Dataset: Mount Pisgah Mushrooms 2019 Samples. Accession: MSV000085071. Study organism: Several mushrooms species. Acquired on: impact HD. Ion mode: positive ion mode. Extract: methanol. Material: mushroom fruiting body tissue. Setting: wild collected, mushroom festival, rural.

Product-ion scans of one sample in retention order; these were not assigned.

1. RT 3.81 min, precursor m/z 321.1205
m/z  I(rel)
187.0197  999
201.0363  925
175.0191  769
130.0406  254
189.0357  241
158.0381  205
257.1017  149
275.1046  116
188.0235  113
285.1006  111
239.0909  110
173.0399  99
176.0223  77
202.0387  76
215.0528  76
147.0227  74
159.0235  72
211.0937  64
267.0888  62
183.0972  57
145.0430  54
131.0252  54
161.0376  53
163.0173  52
107.0596  50
95.0577  48
121.0020  47
129.0459  47
199.0209  42
145.0792  39
117.0443  39
133.0429  39
143.0329  37
173.1113  37
119.0240  36
143.0640  36

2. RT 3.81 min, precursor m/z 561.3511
m/z  I(rel)
561.3525  999
236.1340  500
499.2417  387
390.2412  315
512.3529  294
294.1364  230
348.2115  204
340.1456  182
559.3130  181
481.2289  174
500.2443  158
494.3464  145
338.1649  120
166.0652  110
200.0528  98
312.1510  95
212.0764  91
482.2354  91
341.1475  86
182.0406  84
558.2842  84
353.2207  83
388.1346  81
558.3320  79
86.0676  76
209.1227  71
406.3031  70
209.0668  68
526.3811  65
295.1426  65
453.2339  60
513.3573  59
343.1114  59
391.2394  59
277.2018  58
284.1513  57

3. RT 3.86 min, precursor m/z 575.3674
m/z  I(rel)
575.3683  999
348.2081  227
349.2111  60
529.3609  29
330.1966  19
170.1085  10
530.3635  9
515.2359  9
350.2191  8
86.0677  7

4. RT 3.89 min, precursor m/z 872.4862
m/z  I(rel)
599.3378  999
276.1051  499
259.0797  394
258.0939  368
600.3401  368
389.1952  331
452.2832  319
211.1276  310
712.4304  307
392.1760  268
242.1362  237
324.2158  219
86.0673  215
870.4836  211
344.1875  201
869.4773  198
183.1308  175
457.2740  169
372.1703  141
713.4254  134
277.1407  131
185.0726  130
576.2623  128
601.3449  117
487.2414  116
528.2790  116
582.3124  111
825.4995  110
641.3726  101
453.2785  99
573.3136  98
754.4529  95
325.2212  93
714.4291  92
277.1078  90
249.1461  90

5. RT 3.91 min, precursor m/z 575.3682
m/z  I(rel)
575.3683  999
348.2082  178
573.3645  65
170.1086  58
515.2351  54
216.0635  51
349.2130  49
529.3583  46
198.0516  38
104.0803  37
557.2023  35
573.2999  34
391.2416  32
214.1022  30
118.0619  28
236.1336  27
350.2236  23
137.0715  23
572.3314  23
559.2430  21
394.1455  20
516.2401  18
297.1732  18
86.0669  17
120.0572  17
110.0457  17
530.3635  16
152.0948  16
510.2954  15
528.2631  15
260.0561  14
572.3926  14
147.0927  13
229.1396  13
301.0595  13
136.0383  13

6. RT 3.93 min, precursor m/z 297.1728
m/z  I(rel)
145.0783  999
195.0983  698
236.1401  539
297.1734  322
282.1485  300
237.1473  292
181.0813  279
209.1148  274
251.1640  274
183.0977  203
169.0805  188
196.1045  180
221.1158  172
131.0614  168
155.0641  127
146.0818  122
157.0792  110
143.0620  105
193.0816  93
93.0419  87
167.0650  86
208.1075  80
119.0600  76
91.0253  71
182.0883  66
130.0536  63
107.0587  62
105.0429  62
129.0457  60
283.1507  59
171.0957  58
95.0571  53
210.1201  53
223.1328  52
168.0715  52
141.0478  51

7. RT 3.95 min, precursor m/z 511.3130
m/z  I(rel)
511.3132  999
284.1526  761
285.1561  144
266.1403  87
465.3073  47
509.2939  25
236.1358  24

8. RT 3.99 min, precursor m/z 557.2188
m/z  I(rel)
467.2927  999
557.2178  768
281.0869  481
367.1288  394
468.2973  305
495.2886  250
299.0975  246
385.1379  237
451.2987  210
453.1669  191
195.0434  173
471.1792  159
554.3575  156
555.2851  142
170.1079  125
496.2935  106
555.3640  99
368.1324  95
214.1010  87
213.0551  76
452.3062  70
282.0898  68
469.2975  61
454.1739  49
477.2736  48
472.1827  46
236.1346  44
184.0536  41
152.0949  38
512.3512  34
300.1032  32

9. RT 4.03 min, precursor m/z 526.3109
m/z  I(rel)
236.1345  999
512.3565  434
494.3437  187
200.0363  100
390.2392  88
430.2746  83
353.2608  77
476.2791  71
184.0547  69
395.2105  66
335.2493  64
524.2845  64
513.3562  59
510.3343  55
86.0666  53
144.0803  51
154.0277  49
495.3452  48
312.1382  48
523.2764  40
524.3644  40
370.1576  38
237.1296  36
523.3691  36
523.3160  36
191.0936  35
409.2563  34
109.0751  34
95.0588  33
145.0775  32
182.0250  31
211.1288  30

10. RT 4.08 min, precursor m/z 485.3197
m/z  I(rel)
485.3205  999
357.2312  940
328.2268  466
482.2921  307
150.0422  263
358.2360  261
483.3015  251
359.2451  198
236.1346  144
293.1987  134
192.0949  126
327.2214  123
329.2312  117
151.0505  104
343.2179  76
287.1503  69
468.3278  66
335.2461  61
315.0548  59
241.1385  55
412.2093  50
261.2092  48
120.0573  47
470.3488  46
424.2480  46
149.1114  46
360.2533  46
199.0931  45
457.2073  44
149.0354  43
225.1433  43
248.0939  43
316.0620  43
211.1614  42
327.1819  42
145.0783  41

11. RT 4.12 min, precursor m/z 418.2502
m/z  I(rel)
418.2505  999
333.1936  239
334.1977  45
400.2380  22
136.0383  11
315.1832  8

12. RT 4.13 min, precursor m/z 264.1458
m/z  I(rel)
91.0259  999
86.0672  580
146.0951  184
248.0948  64
92.0290  58
220.0968  49
203.0725  32
204.1192  31
175.0423  30

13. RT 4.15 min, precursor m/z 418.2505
m/z  I(rel)
418.2507  999
333.1941  196
144.0213  167
334.1977  42
400.2391  30
136.0386  22
351.1853  9
160.0521  9
188.0539  9
416.2784  8
167.0860  8
183.0979  8
161.0755  8
119.0599  8
108.0164  8
121.0754  8
213.1497  8
107.0581  8
259.1612  7
306.0952  7
161.1097  7
401.2369  7
207.0795  6
149.1060  6

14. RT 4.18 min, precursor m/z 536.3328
m/z  I(rel)
184.0540  999
104.0798  217
518.3214  182
449.2828  90
519.3245  60
185.0574  59
86.0669  41
500.3098  33
534.3706  31
124.9750  31

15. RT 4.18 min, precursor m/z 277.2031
m/z  I(rel)
275.2650  999
257.2535  210
93.0414  204
274.2614  176
91.0252  170
105.0426  160
277.2034  157
107.0590  130
79.0243  118
121.0751  118
133.0776  101
163.0907  98
119.0599  90
149.1086  74
95.0576  71
147.0941  68
157.0786  64
145.0780  63
81.0402  63
151.0889  61
106.0597  59
135.0928  59
88.0475  54
161.1131  48
221.1387  47
77.0078  46
117.0438  44
102.0653  42
137.0730  40
171.0974  37
256.2481  37
107.0244  36
135.0564  33
161.0754  33
203.0669  33
105.0166  32

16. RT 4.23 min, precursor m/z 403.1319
m/z  I(rel)
373.0840  999
374.0872  220
403.1317  210
388.1082  116
355.0723  60
327.0750  59
358.0597  50
330.0634  37
188.0510  33
375.0902  32
211.0063  31

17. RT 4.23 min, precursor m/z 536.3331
m/z  I(rel)
184.0538  999
104.0803  158
449.2832  156
518.3201  85
534.3176  74
185.0575  54
450.2858  51
86.0676  42
124.9753  37
433.2849  34

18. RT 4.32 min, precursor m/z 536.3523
m/z  I(rel)
449.2823  999
450.2859  287
433.2869  191
536.3530  184
459.2664  113
184.0539  84
477.2769  60
434.2904  57
451.2889  46
460.2700  32

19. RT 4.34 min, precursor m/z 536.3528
m/z  I(rel)
449.2821  999
450.2856  286
184.0539  247
447.2668  215
433.2870  212
536.3523  165
459.2676  129
477.2790  70
104.0800  66
434.2901  56
448.2704  54
431.2702  52
451.2897  43
534.3267  36
460.2704  36

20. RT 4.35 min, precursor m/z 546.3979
m/z  I(rel)
236.1338  999
514.3702  666
496.3596  418
544.3804  262
469.3048  244
512.3564  212
515.3745  199
497.3640  159
237.1372  148
546.3937  107
513.3575  61
339.2215  56
516.3782  52
478.3502  49
481.3027  43
528.3834  43
526.3746  38
544.3104  36

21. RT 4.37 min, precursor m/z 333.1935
m/z  I(rel)
333.1934  999
121.0768  86
145.0775  70
119.0597  70
133.0765  69
185.1126  68
93.0406  65
131.0609  65
278.2050  64
135.0938  63
159.0951  61
317.2003  57
269.1760  50
109.0750  49
105.0421  48
199.1299  47
287.1852  44
171.0963  44
91.0254  43
107.0576  43
173.1143  41
271.1931  41
149.0747  41
155.0641  39
143.0591  39
95.0573  37
147.0956  37
315.1814  37
163.0911  36
147.0565  36
83.0568  32
117.0436  31
161.1132  31
189.1077  31
241.1773  30
255.1597  29

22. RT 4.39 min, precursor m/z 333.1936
m/z  I(rel)
333.1932  999
173.1123  775
131.0611  705
145.0782  610
269.1760  577
149.0741  575
95.0578  572
199.1303  555
117.0445  541
147.0930  517
133.0768  481
109.0744  476
159.0950  457
243.1966  455
253.1799  445
107.0583  443
175.1279  435
121.0751  433
185.1133  422
271.1919  420
135.0934  418
129.0467  416
91.0247  403
157.0770  403
197.1132  400
143.0609  393
93.0414  367
125.0725  360
241.1805  353
171.0957  339
187.0924  330
105.0427  321
273.1473  319
315.1828  311
213.1110  299
119.0583  296

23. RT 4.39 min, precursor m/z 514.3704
m/z  I(rel)
512.3547  999
236.1338  952
496.3596  223
494.3435  137
237.1367  106
514.3641  96
497.3626  70
144.0792  47
495.3477  40
478.3469  39

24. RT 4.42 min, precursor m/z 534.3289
m/z  I(rel)
447.2658  999
449.2823  671
184.0540  394
261.0443  301
448.2703  238
431.2722  219
279.2188  213
450.2842  128
433.2866  128
475.2625  127
104.0800  117
95.0571  111
459.2676  81
195.1190  70
432.2759  67
109.0745  65
81.0397  57
135.0932  57
280.2224  55
236.1334  55
137.1089  51
149.1105  45
173.1124  41
151.1255  39
261.2075  38
177.1073  38
121.0758  38
209.1352  37
443.2766  36
476.2641  34
497.3658  33
133.0253  33
477.2758  32
159.0951  30
128.9913  30
434.2937  30

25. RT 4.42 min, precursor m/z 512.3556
m/z  I(rel)
236.1337  999
496.3600  654
512.3552  592
497.3625  137
478.3490  112
237.1375  110
494.3437  81
144.0791  46

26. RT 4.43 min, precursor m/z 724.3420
m/z  I(rel)
373.1905  999
409.2497  582
374.1939  232
398.2362  192
304.2729  154
410.2568  151
155.0492  122
721.3953  95
397.2482  94
481.2862  92
375.2007  83
395.1052  65
721.4531  62
335.2102  59
722.4398  58
371.1782  58
281.0865  58
387.2058  57
722.4128  57
395.1725  56
184.0526  55
351.2058  51
357.1927  49
407.1729  47
367.1287  46
377.2220  41
389.1608  41
471.1808  39
376.2065  37
345.1436  37
539.2116  37
399.2383  36
482.2873  35
394.2041  34
625.2458  34
411.2529  33

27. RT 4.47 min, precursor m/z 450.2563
m/z  I(rel)
309.2311  999
310.2343  234
278.2352  178
226.1426  72
95.0571  62
109.0741  58
235.1896  54
154.9887  45
279.2372  44
133.0769  43
135.0932  38
173.0005  34
81.0393  33
98.9564  33
121.0767  31
123.0923  30

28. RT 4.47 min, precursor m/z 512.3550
m/z  I(rel)
236.1336  999
512.3549  779
237.1366  114
494.3451  106
496.3587  94
455.2116  68
144.0787  53
498.3761  50
495.3488  37

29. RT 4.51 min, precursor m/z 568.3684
m/z  I(rel)
436.3214  999
178.0515  467
437.3260  311
418.3096  232
568.3683  191
565.3656  140
390.3131  127
136.0355  88
132.0405  77
184.0551  65
419.3162  63
566.3776  61
400.2945  56
160.0384  55
372.3022  40
407.3019  39
148.0404  38
370.2885  38
481.3078  38
438.3321  37
566.3261  35
391.3175  35
86.0674  32
134.0589  32
258.1144  30

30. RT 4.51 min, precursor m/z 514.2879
m/z  I(rel)
236.1340  999
512.3547  771
498.3760  190
184.0538  150
455.2122  136
237.1374  127
496.3607  90
494.3441  84
104.0800  79
144.0789  47
499.3787  42
146.9596  41
456.2140  40
480.3659  37
